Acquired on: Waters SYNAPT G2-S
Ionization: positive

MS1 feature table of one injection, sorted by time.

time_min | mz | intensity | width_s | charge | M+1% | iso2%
24.15 | 575.3902 | 4.2e2 | 24 | - | - | -
24.21 | 731.1242 | 1.0e3 | 49 | - | - | -
24.21 | 133.0646 | 9.5e2 | 54 | - | - | -
24.21 | 815.6176 | 6.3e2 | 58 | - | - | -
24.21 | 785.5950 | 5.3e2 | 54 | - | - | -
24.21 | 429.0950 | 5.2e2 | 41 | - | - | -
24.21 | 677.4626 | 5.0e2 | 41 | - | - | -
24.21 | 551.3279 | 4.2e2 | 46 | - | - | -
24.21 | 830.6506 | 4.2e2 | 41 | - | - | -
24.29 | 621.3944 | 8.0e2 | 34 | - | - | -
24.29 | 437.2339 | 6.3e2 | 54 | - | - | -
24.29 | 431.3903 | 5.4e2 | 37 | - | - | -
24.29 | 707.5007 | 4.1e2 | 29 | - | - | -
24.35 | 641.5858 | 4.8e2 | 34 | - | - | -
24.35 | 327.0752 | 4.4e2 | 25 | - | - | -
24.35 | 545.3806 | 3.8e2 | 42 | - | - | -
24.43 | 733.5385 | 6.6e2 | 34 | - | - | -
24.43 | 504.1065 | 5.8e2 | 103 | - | - | -
24.43 | 371.3282 | 5.0e2 | 25 | - | - | -
24.43 | 578.3749 | 4.8e2 | 29 | - | - | -
24.49 | 707.1373 | 9.0e2 | 29 | - | - | -
24.49 | 334.6922 | 4.4e2 | 61 | - | - | -
24.49 | 697.6484 | 3.7e2 | 37 | - | - | -
24.57 | 341.3491 | 6.1e2 | 44 | - | - | -
24.63 | 517.3505 | 8.1e2 | 32 | - | - | -
24.63 | 335.3410 | 5.6e2 | 83 | - | - | -
24.63 | 749.5225 | 5.5e2 | 83 | - | - | -
24.63 | 794.7190 | 4.4e2 | 58 | - | - | -
